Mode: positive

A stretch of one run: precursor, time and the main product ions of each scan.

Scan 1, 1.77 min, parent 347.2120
91.0585 : 59, 128.0665 : 47, 129.0734 : 62, 141.0759 : 66, 155.0910 : 69, 165.0756 : 74
167.0921 : 100, 179.0904 : 80, 181.1070 : 57, 193.1062 : 59

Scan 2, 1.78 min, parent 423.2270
95.0867 : 65, 120.0825 : 41, 129.0764 : 49, 154.0861 : 100, 196.8950 : 53, 218.1124 : 50
221.0746 : 84, 257.0900 : 76, 325.2066 : 52, 379.2033 : 71

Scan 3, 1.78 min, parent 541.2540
91.0578 : 3, 229.0928 : 9, 257.0872 : 13, 273.1178 : 4, 379.1964 : 15, 405.2142 : 11
407.2267 : 4, 423.2260 : 100, 424.2295 : 25, 425.2403 : 6

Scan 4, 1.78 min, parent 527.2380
91.0574 : 4, 105.0743 : 3, 117.0746 : 4, 229.0908 : 9, 257.0865 : 11, 374.1745 : 3
379.1971 : 15, 405.2143 : 7, 423.2254 : 100, 424.2298 : 23

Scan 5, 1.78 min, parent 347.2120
91.0578 : 50, 129.0731 : 76, 141.0760 : 60, 155.0900 : 58, 165.0754 : 77, 166.0825 : 56
167.0905 : 72, 178.0831 : 50, 179.0910 : 100, 193.1059 : 51

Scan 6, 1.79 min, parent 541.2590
229.0898 : 7, 257.0846 : 11, 273.1174 : 4, 379.1970 : 11, 380.1990 : 3, 405.2131 : 5
407.2277 : 5, 423.2238 : 100, 424.2276 : 22, 425.2372 : 9

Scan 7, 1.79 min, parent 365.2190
91.0577 : 100, 105.0743 : 78, 115.0593 : 38, 117.0744 : 37, 128.0663 : 43, 129.0744 : 65
141.0746 : 43, 155.0917 : 43, 165.0759 : 43, 167.0910 : 35

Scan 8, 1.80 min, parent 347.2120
105.0738 : 65, 120.0706 : 83, 128.0656 : 71, 129.0731 : 73, 141.0754 : 75, 155.0905 : 83
167.0908 : 100, 178.0846 : 74, 179.0923 : 65, 181.1070 : 62

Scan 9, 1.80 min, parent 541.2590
229.0908 : 6, 257.0865 : 9, 259.1081 : 5, 379.2006 : 12, 405.2106 : 9, 407.2316 : 7
423.2258 : 100, 424.2304 : 22, 425.2405 : 22, 426.2442 : 5

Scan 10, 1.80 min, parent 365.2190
91.0586 : 100, 105.0741 : 57, 117.0738 : 50, 128.0661 : 40, 129.0735 : 72, 131.0888 : 41
141.0754 : 57, 155.0887 : 37, 165.0757 : 42, 167.0900 : 38

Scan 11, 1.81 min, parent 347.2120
91.0585 : 75, 102.0602 : 83, 129.0748 : 95, 155.0913 : 100, 165.0760 : 89, 166.0835 : 80
167.0903 : 90, 181.1056 : 87, 193.1077 : 75, 205.1056 : 76

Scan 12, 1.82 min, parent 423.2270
91.0600 : 49, 95.0955 : 42, 105.0752 : 83, 110.0622 : 56, 129.0773 : 46, 141.0779 : 100
183.0721 : 41, 183.9835 : 44, 305.0832 : 42, 307.2350 : 54

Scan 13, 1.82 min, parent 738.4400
70.0694 : 21, 84.0483 : 33, 86.0992 : 22, 102.0591 : 35, 115.0910 : 100, 136.0807 : 57
203.1088 : 19, 226.1259 : 56, 249.1667 : 17, 620.3264 : 18

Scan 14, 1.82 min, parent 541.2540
143.0910 : 9, 257.0737 : 10, 257.1000 : 9, 259.1017 : 11, 261.1497 : 13, 379.2029 : 10
407.2288 : 13, 423.2235 : 100, 424.2293 : 37, 425.2385 : 44

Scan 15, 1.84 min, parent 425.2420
91.0579 : 33, 105.0742 : 58, 159.1174 : 21, 169.9895 : 34, 219.1168 : 24, 221.1325 : 27
278.0479 : 22, 305.0880 : 100, 307.0037 : 31, 425.2424 : 72

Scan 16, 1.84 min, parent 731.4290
70.0683 : 43, 84.0489 : 41, 86.1010 : 38, 102.0595 : 33, 115.0911 : 100, 136.0811 : 83
198.1305 : 26, 226.1253 : 51, 249.1655 : 27, 659.4606 : 22

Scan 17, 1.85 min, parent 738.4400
70.0690 : 36, 84.0474 : 23, 102.0607 : 39, 115.0925 : 97, 136.0805 : 100, 169.1393 : 23
183.1534 : 22, 226.1268 : 37, 247.1155 : 25, 249.1698 : 51

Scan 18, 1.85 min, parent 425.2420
91.0569 : 30, 105.0725 : 37, 112.0723 : 40, 120.0853 : 31, 133.1091 : 32, 145.1064 : 45
155.0950 : 31, 181.1038 : 29, 305.0857 : 100, 425.2440 : 33

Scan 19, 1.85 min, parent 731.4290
70.0682 : 31, 84.0460 : 19, 115.0899 : 49, 136.0807 : 100, 226.1269 : 58, 247.1221 : 12
249.1665 : 33, 568.2975 : 15, 620.3309 : 18, 659.4548 : 20

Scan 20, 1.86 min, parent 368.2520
91.0581 : 92, 105.0754 : 73, 115.0594 : 54, 129.0753 : 100, 141.0747 : 86, 143.0886 : 66
167.0927 : 61, 169.1065 : 53, 181.1061 : 59, 310.3177 : 84

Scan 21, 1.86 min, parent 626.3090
141.0226 : 3, 142.0511 : 5, 241.0932 : 3, 242.0709 : 64, 243.0780 : 3, 363.2032 : 11
364.1935 : 2, 407.2292 : 100, 408.2301 : 25

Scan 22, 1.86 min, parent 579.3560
105.0753 : 40, 119.0897 : 33, 136.1164 : 46, 145.1082 : 52, 155.0924 : 36, 169.1055 : 45
182.1219 : 100, 197.1443 : 29, 207.1219 : 34, 225.1346 : 39

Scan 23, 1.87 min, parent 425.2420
70.0704 : 54, 141.0776 : 83, 141.9915 : 59, 154.0677 : 65, 181.1068 : 56, 208.9891 : 84
259.0619 : 58, 261.0189 : 81, 305.0777 : 100, 309.8472 : 78

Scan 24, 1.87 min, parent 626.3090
141.0224 : 6, 142.0524 : 9, 213.0951 : 4, 242.0704 : 48, 243.0753 : 4, 249.1230 : 2
363.2028 : 7, 389.2243 : 4, 407.2299 : 100, 408.2341 : 20

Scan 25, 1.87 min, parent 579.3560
94.0704 : 32, 119.0895 : 35, 136.1178 : 35, 145.1061 : 26, 157.1062 : 26, 167.0910 : 24
182.1231 : 100, 183.1243 : 23, 207.1272 : 30, 221.1408 : 24

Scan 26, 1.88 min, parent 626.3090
91.0593 : 4, 141.0206 : 7, 142.0540 : 5, 217.1256 : 3, 242.0718 : 55, 243.0765 : 7
363.2054 : 9, 407.2301 : 100, 408.2376 : 22, 409.2375 : 6

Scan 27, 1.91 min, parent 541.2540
91.0592 : 8, 105.0783 : 8, 119.0914 : 5, 211.1485 : 5, 257.0881 : 8, 379.2056 : 11
380.2062 : 7, 405.2150 : 14, 423.2242 : 100, 424.2278 : 21

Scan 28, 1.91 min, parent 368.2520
91.0582 : 25, 105.0752 : 27, 115.0589 : 19, 117.0749 : 22, 128.0660 : 19, 129.0742 : 18
131.0871 : 15, 141.0745 : 18, 291.8423 : 17, 310.3188 : 100

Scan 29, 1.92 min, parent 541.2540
91.0580 : 6, 95.0532 : 5, 105.0727 : 8, 229.0895 : 15, 257.0884 : 11, 379.2021 : 17
405.2169 : 20, 423.2259 : 100, 424.2305 : 21, 425.2358 : 5

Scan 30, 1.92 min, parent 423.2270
105.0750 : 66, 117.0746 : 62, 120.0856 : 94, 131.0944 : 91, 145.1020 : 96, 157.1077 : 62
159.1245 : 71, 183.1212 : 100, 197.1397 : 95, 317.2129 : 95

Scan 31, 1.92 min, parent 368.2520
91.0587 : 100, 93.0737 : 45, 105.0730 : 34, 128.0666 : 70, 129.0719 : 46, 141.0751 : 37
142.0822 : 28, 145.1086 : 26, 155.0875 : 39, 310.3190 : 91

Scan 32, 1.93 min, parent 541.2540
91.0564 : 13, 121.0689 : 6, 155.0887 : 7, 229.0902 : 12, 257.0864 : 18, 379.2025 : 13
405.2088 : 7, 423.2262 : 100, 424.2243 : 25, 425.2328 : 7

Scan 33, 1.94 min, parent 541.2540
131.0899 : 13, 143.0899 : 7, 167.0925 : 7, 181.1061 : 7, 229.0912 : 10, 257.0877 : 16
379.2038 : 18, 405.2182 : 14, 423.2285 : 100, 424.2279 : 40

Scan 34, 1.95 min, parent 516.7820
84.0490 : 22, 102.0580 : 15, 107.0534 : 14, 121.1076 : 14, 136.0820 : 100, 167.0890 : 17
198.2297 : 20, 212.2449 : 75, 227.1517 : 18, 240.1056 : 16

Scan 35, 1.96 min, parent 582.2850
119.0901 : 10, 131.0896 : 6, 136.1164 : 15, 143.0890 : 7, 182.1238 : 17, 183.1248 : 7
198.0438 : 43, 363.2018 : 7, 407.2310 : 100, 408.2341 : 19

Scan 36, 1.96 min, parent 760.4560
70.0694 : 24, 84.0478 : 31, 86.1008 : 22, 102.0594 : 19, 115.0910 : 100, 136.0818 : 80
226.1266 : 60, 247.1196 : 21, 249.1667 : 28, 282.2883 : 20

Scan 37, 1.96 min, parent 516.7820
91.0596 : 35, 93.0750 : 34, 107.0511 : 50, 119.0532 : 32, 121.1050 : 27, 136.0803 : 100
143.0903 : 26, 169.1066 : 29, 212.2445 : 69, 227.1466 : 30

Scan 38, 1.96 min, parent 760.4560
70.0688 : 33, 84.0483 : 52, 86.1009 : 22, 102.0595 : 51, 115.0913 : 88, 136.0802 : 75
198.1361 : 18, 226.1257 : 100, 249.1674 : 28, 282.2907 : 23

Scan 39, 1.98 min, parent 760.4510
70.0697 : 29, 84.0491 : 27, 86.1014 : 22, 102.0599 : 31, 115.0916 : 100, 136.0809 : 86
198.1317 : 22, 226.1256 : 73, 247.1155 : 21, 249.1670 : 27

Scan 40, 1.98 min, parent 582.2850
105.0757 : 5, 119.0897 : 6, 129.0748 : 5, 136.1172 : 6, 182.1229 : 10, 183.1245 : 5
198.0444 : 38, 363.2033 : 11, 407.2307 : 100, 408.2345 : 25

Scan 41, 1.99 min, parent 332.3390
142.0827 : 6, 143.0869 : 5, 151.8346 : 4, 193.0972 : 3, 198.9290 : 4, 240.2752 : 100
241.2788 : 13, 258.8829 : 6, 278.8943 : 16, 332.3394 : 9

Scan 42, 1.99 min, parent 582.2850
117.0743 : 4, 136.1172 : 6, 157.1073 : 5, 182.1232 : 9, 183.1222 : 5, 198.0444 : 34
241.0910 : 5, 363.2024 : 12, 407.2298 : 100, 408.2325 : 23

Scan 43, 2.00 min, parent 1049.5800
136.0798 : 61, 212.2430 : 100, 278.1215 : 30, 313.2920 : 18, 320.1323 : 16, 337.2920 : 16
355.3021 : 17, 368.2990 : 19, 424.3324 : 26, 520.3583 : 17

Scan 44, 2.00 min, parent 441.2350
130.0696 : 23, 131.0975 : 22, 167.0671 : 78, 181.1077 : 25, 185.0749 : 25, 249.0186 : 21
275.1049 : 29, 305.0923 : 59, 423.2184 : 25, 441.2380 : 100

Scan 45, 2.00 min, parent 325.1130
102.0579 : 5, 117.0610 : 5, 120.0702 : 6, 137.0238 : 9, 146.0656 : 5, 165.0528 : 5
167.0682 : 14, 209.8804 : 100, 210.8775 : 5, 227.8893 : 26

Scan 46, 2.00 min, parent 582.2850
129.0744 : 5, 157.1060 : 5, 159.1219 : 5, 182.1215 : 13, 198.0451 : 37, 209.1407 : 5
241.0946 : 7, 363.2108 : 6, 407.2314 : 100, 408.2348 : 20

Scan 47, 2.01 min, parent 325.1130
102.0600 : 7, 137.0199 : 12, 141.9847 : 5, 167.0662 : 11, 185.0780 : 5, 207.8878 : 7
209.8802 : 100, 210.8856 : 7, 227.8922 : 38, 245.9051 : 9

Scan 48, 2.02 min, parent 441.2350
165.0591 : 20, 167.0629 : 8, 235.1182 : 8, 249.0202 : 14, 275.0952 : 39, 275.1354 : 12
305.0858 : 37, 329.1780 : 9, 423.2205 : 11, 441.2332 : 100

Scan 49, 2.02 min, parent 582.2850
105.0752 : 12, 136.1151 : 24, 143.0880 : 13, 145.1073 : 12, 167.0831 : 11, 182.1240 : 25
183.1218 : 14, 198.0422 : 45, 407.2334 : 100, 408.2336 : 30

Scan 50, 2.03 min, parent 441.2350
95.0917 : 12, 165.0580 : 9, 217.1263 : 13, 247.1400 : 10, 263.0384 : 9, 275.0978 : 40
276.1138 : 12, 305.0871 : 34, 329.1817 : 10, 441.2387 : 100

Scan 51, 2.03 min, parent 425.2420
91.0613 : 18, 117.0749 : 12, 119.0840 : 13, 129.0750 : 18, 217.1261 : 12, 237.0247 : 13
259.1008 : 18, 291.0710 : 13, 407.2291 : 31, 425.2430 : 100

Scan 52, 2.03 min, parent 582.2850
105.0752 : 23, 136.1200 : 22, 145.1043 : 16, 159.0843 : 15, 169.1058 : 18, 182.1250 : 32
198.0433 : 41, 209.1373 : 28, 407.2312 : 100, 408.2293 : 21

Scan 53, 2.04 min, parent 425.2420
91.0622 : 20, 157.1105 : 30, 213.0987 : 21, 217.1291 : 20, 224.1080 : 27, 237.0211 : 28
259.1010 : 42, 291.0692 : 29, 407.2284 : 39, 425.2432 : 100

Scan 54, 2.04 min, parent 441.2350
91.0586 : 10, 94.0670 : 7, 95.0891 : 6, 159.0803 : 5, 217.1271 : 10, 257.0885 : 5
275.0953 : 23, 276.0951 : 5, 305.0865 : 18, 441.2370 : 100

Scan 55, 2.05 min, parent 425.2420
91.0598 : 24, 105.0765 : 25, 148.0528 : 33, 164.1245 : 25, 217.1257 : 26, 237.0244 : 34
251.0026 : 23, 259.1028 : 59, 346.0580 : 23, 425.2414 : 100

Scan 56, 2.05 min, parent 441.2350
165.0563 : 5, 211.0747 : 4, 217.1265 : 6, 275.0983 : 26, 293.1085 : 4, 301.1905 : 4
305.0909 : 5, 329.1822 : 8, 423.2283 : 7, 441.2353 : 100

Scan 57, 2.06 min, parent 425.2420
70.0695 : 41, 91.0584 : 49, 105.0775 : 61, 131.0897 : 49, 208.9860 : 58, 223.0086 : 100
237.0252 : 49, 259.1057 : 84, 407.2244 : 64, 425.2480 : 92

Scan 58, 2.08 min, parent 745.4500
70.0690 : 38, 84.0487 : 29, 102.0592 : 27, 115.0905 : 100, 136.0818 : 48, 169.1386 : 22
198.1323 : 17, 226.1257 : 66, 247.1162 : 17, 249.1683 : 34

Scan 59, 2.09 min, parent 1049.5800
136.0786 : 31, 157.0669 : 26, 171.0886 : 30, 212.2445 : 100, 278.1159 : 40, 337.2977 : 26
355.3084 : 42, 368.3105 : 24, 583.3290 : 26, 798.4672 : 25

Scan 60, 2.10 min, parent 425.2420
106.0739 : 14, 120.0533 : 16, 161.1067 : 15, 167.0613 : 32, 181.1004 : 23, 246.2139 : 17
259.1006 : 38, 259.1342 : 21, 260.1210 : 18, 425.2427 : 100

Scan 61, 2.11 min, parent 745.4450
70.0695 : 32, 84.0484 : 35, 86.1011 : 20, 102.0598 : 43, 115.0913 : 100, 136.0795 : 79
169.1387 : 19, 226.1247 : 85, 231.1063 : 21, 249.1664 : 21

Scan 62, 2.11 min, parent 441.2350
93.0737 : 7, 105.0729 : 7, 145.1073 : 5, 159.1213 : 6, 163.0377 : 7, 173.1287 : 5
179.0881 : 6, 293.1098 : 13, 331.1894 : 8, 441.2361 : 100

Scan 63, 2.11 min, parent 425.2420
73.0708 : 9, 77.0432 : 9, 91.0587 : 9, 95.0903 : 13, 163.0396 : 11, 163.0833 : 14
259.1024 : 51, 304.0168 : 13, 313.1754 : 9, 425.2409 : 100

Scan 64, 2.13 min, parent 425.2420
149.0634 : 9, 170.0580 : 8, 249.9720 : 7, 259.1026 : 46, 259.1373 : 11, 260.1047 : 13
313.1886 : 11, 367.8235 : 10, 407.2164 : 13, 425.2395 : 100

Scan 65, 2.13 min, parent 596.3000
112.0429 : 4, 141.0215 : 3, 145.1048 : 6, 157.1056 : 5, 169.1069 : 4, 182.1210 : 10
212.0608 : 43, 363.2021 : 8, 407.2317 : 100, 408.2325 : 24

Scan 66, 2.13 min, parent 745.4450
70.0700 : 51, 84.0484 : 40, 86.1010 : 24, 102.0593 : 35, 115.0910 : 98, 136.0802 : 100
169.1388 : 17, 198.1297 : 24, 226.1261 : 69, 249.1667 : 26

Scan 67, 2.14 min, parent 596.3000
119.0903 : 3, 136.1173 : 3, 141.0194 : 3, 145.1073 : 3, 182.1235 : 6, 212.0597 : 48
363.2034 : 7, 407.2303 : 100, 408.2343 : 21, 409.2382 : 3

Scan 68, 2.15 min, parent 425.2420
91.0600 : 13, 145.1085 : 10, 163.0784 : 9, 167.9976 : 10, 253.0023 : 9, 259.1035 : 65
260.1077 : 10, 304.0100 : 16, 352.0207 : 10, 425.2434 : 100

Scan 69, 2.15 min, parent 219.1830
77.0445 : 38, 91.0580 : 85, 105.0746 : 97, 117.0753 : 52, 119.0906 : 81, 121.1050 : 44
133.1070 : 70, 145.1069 : 43, 161.1377 : 42, 203.1495 : 100

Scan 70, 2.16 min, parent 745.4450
70.0700 : 39, 84.0493 : 25, 86.0997 : 19, 102.0601 : 26, 115.0908 : 100, 136.0812 : 74
198.1294 : 16, 203.1115 : 17, 226.1256 : 77, 249.1689 : 27

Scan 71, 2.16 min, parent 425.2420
91.0541 : 11, 95.0893 : 11, 105.0722 : 12, 217.1271 : 9, 245.1232 : 14, 246.1364 : 16
259.1013 : 39, 260.1085 : 12, 407.2353 : 27, 425.2421 : 100

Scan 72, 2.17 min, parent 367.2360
91.0585 : 100, 105.0741 : 68, 117.0741 : 46, 128.0670 : 34, 129.0753 : 52, 141.0754 : 44
143.0887 : 35, 155.0907 : 41, 167.0923 : 41, 169.1063 : 33

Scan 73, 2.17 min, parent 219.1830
91.0587 : 28, 105.0745 : 46, 117.0749 : 33, 119.0903 : 62, 121.1059 : 27, 133.1062 : 58
145.1076 : 46, 161.1381 : 30, 203.1496 : 100, 219.1843 : 31

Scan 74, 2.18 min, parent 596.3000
119.0901 : 3, 182.1219 : 6, 197.1385 : 3, 212.0607 : 46, 217.1248 : 3, 241.0913 : 3
363.2043 : 8, 407.2310 : 100, 408.2338 : 23, 409.2392 : 3

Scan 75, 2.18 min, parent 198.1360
91.0584 : 100, 115.0622 : 10, 127.0592 : 10, 128.0668 : 39, 138.9565 : 23, 141.0754 : 8
142.0803 : 9, 152.0687 : 14, 153.0795 : 14, 171.0881 : 11

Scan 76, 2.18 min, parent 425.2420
91.0590 : 20, 95.0894 : 21, 104.0552 : 16, 107.9843 : 25, 149.0592 : 11, 166.0787 : 12
211.0038 : 12, 259.1043 : 41, 313.1776 : 13, 425.2430 : 100

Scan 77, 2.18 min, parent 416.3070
91.0587 : 4, 119.0902 : 2, 121.1054 : 3, 133.1063 : 3, 161.1389 : 2, 203.1497 : 41
204.1539 : 6, 219.1815 : 100, 219.2211 : 2, 220.1852 : 18

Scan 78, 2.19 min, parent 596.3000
136.1171 : 4, 141.0188 : 5, 182.1229 : 8, 183.1201 : 2, 212.0605 : 43, 217.1248 : 2
363.2032 : 6, 407.2304 : 100, 408.2334 : 24, 409.2352 : 2

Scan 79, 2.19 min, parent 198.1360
72.9411 : 14, 91.0582 : 100, 92.0641 : 15, 115.0586 : 10, 129.0739 : 16, 130.0708 : 10
138.9548 : 16, 141.0736 : 11, 156.0944 : 12, 174.0506 : 9

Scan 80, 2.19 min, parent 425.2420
95.0909 : 18, 149.0685 : 19, 223.0163 : 19, 246.1250 : 16, 259.1000 : 67, 260.1074 : 17
310.1868 : 17, 330.0669 : 19, 407.2355 : 16, 425.2400 : 100

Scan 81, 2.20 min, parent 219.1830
91.0584 : 36, 105.0738 : 41, 115.0587 : 26, 119.0894 : 47, 129.0731 : 20, 133.1072 : 70
145.1069 : 33, 161.1347 : 30, 203.1486 : 100, 219.1842 : 37

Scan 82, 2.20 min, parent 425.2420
105.0695 : 17, 113.1114 : 14, 120.0837 : 14, 149.0676 : 12, 173.0750 : 21, 223.0098 : 12
259.1077 : 24, 349.8203 : 12, 407.2340 : 16, 425.2408 : 100

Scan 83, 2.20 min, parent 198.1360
91.0586 : 100, 120.9462 : 28, 127.0596 : 24, 128.0583 : 23, 138.9600 : 55, 141.0753 : 28
152.0697 : 32, 154.0803 : 44, 155.0891 : 24, 165.0701 : 21

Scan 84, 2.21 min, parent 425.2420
95.0875 : 19, 129.0722 : 16, 140.9705 : 11, 149.0651 : 14, 210.9984 : 19, 213.0956 : 15
259.1007 : 44, 259.1254 : 14, 407.2357 : 15, 425.2462 : 100

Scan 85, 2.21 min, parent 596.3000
91.0586 : 17, 131.0891 : 12, 135.0484 : 18, 136.1172 : 13, 164.1110 : 16, 182.1218 : 38
212.0613 : 42, 363.2017 : 11, 407.2322 : 100, 408.2308 : 18

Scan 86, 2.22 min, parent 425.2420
135.0906 : 11, 149.0674 : 13, 167.9954 : 11, 213.0838 : 9, 217.1271 : 12, 259.0986 : 29
295.1425 : 18, 305.0930 : 15, 407.2297 : 20, 425.2398 : 100

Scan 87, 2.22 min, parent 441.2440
86.1004 : 24, 125.0382 : 6, 144.0850 : 19, 154.0694 : 16, 169.0816 : 100, 170.0881 : 33
181.1056 : 11, 183.0976 : 22, 239.1615 : 8, 298.1852 : 34

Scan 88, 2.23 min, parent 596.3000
105.0737 : 25, 109.0682 : 24, 135.0494 : 22, 136.1161 : 27, 159.0854 : 25, 162.0964 : 22
169.1076 : 23, 182.1220 : 58, 212.0587 : 43, 407.2344 : 100

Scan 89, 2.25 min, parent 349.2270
91.0591 : 54, 128.0667 : 58, 129.0749 : 91, 141.0749 : 100, 153.0750 : 57, 155.0908 : 65
165.0748 : 63, 167.0896 : 93, 179.0922 : 42, 181.1061 : 61

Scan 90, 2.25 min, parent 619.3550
244.0976 : 19, 314.1884 : 29, 316.1935 : 32, 328.1639 : 37, 330.1813 : 18, 353.1757 : 19
380.2234 : 29, 396.2258 : 100, 398.2393 : 37, 619.3474 : 90

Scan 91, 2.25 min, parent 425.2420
147.0508 : 3, 149.0630 : 8, 163.0436 : 3, 245.1222 : 4, 246.1312 : 5, 259.1037 : 54
260.1067 : 6, 313.1866 : 5, 407.2298 : 14, 425.2421 : 100

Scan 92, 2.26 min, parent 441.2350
105.0749 : 33, 146.1062 : 35, 154.0815 : 41, 169.0815 : 100, 230.1098 : 33, 239.1655 : 35
250.9768 : 99, 278.9898 : 47, 298.1823 : 72, 330.1287 : 39

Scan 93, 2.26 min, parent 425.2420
149.0632 : 4, 163.0429 : 4, 245.1239 : 4, 246.1289 : 6, 259.1012 : 50, 259.1377 : 3
260.1039 : 7, 313.1830 : 7, 407.2278 : 13, 425.2393 : 100

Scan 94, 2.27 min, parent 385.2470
91.0582 : 67, 97.1054 : 42, 105.0739 : 33, 115.0588 : 35, 117.0742 : 67, 128.0668 : 39
129.0745 : 100, 131.0904 : 65, 143.0903 : 33, 155.0906 : 35

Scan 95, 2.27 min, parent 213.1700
91.0574 : 49, 115.0576 : 42, 117.0744 : 20, 128.0673 : 100, 129.0736 : 71, 141.0742 : 43
153.0751 : 20, 155.0911 : 24, 189.0774 : 16, 202.0835 : 36

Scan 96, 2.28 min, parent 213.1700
91.0572 : 45, 115.0599 : 41, 116.0622 : 18, 127.0583 : 30, 128.0658 : 100, 129.0746 : 61
141.0762 : 38, 142.0825 : 18, 153.0731 : 20, 202.0856 : 28

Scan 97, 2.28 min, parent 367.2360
91.0584 : 100, 105.0742 : 73, 117.0744 : 60, 128.0668 : 55, 129.0747 : 92, 131.0905 : 62
141.0752 : 52, 143.0905 : 55, 155.0911 : 54, 167.0910 : 52

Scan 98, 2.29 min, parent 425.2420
91.0571 : 5, 149.0646 : 6, 245.1215 : 4, 246.1312 : 4, 259.1025 : 56, 259.1407 : 5
260.1076 : 5, 313.1896 : 6, 407.2316 : 14, 425.2420 : 100

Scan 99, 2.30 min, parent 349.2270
91.0585 : 59, 128.0667 : 60, 129.0744 : 83, 141.0748 : 81, 153.0752 : 52, 155.0910 : 89
165.0757 : 59, 167.0914 : 100, 169.1066 : 52, 181.1069 : 68

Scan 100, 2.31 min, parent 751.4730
91.0583 : 89, 105.0742 : 78, 117.0743 : 79, 129.0741 : 83, 131.0903 : 100, 143.0906 : 64
145.1067 : 62, 155.0909 : 62, 169.1067 : 73, 181.1082 : 64
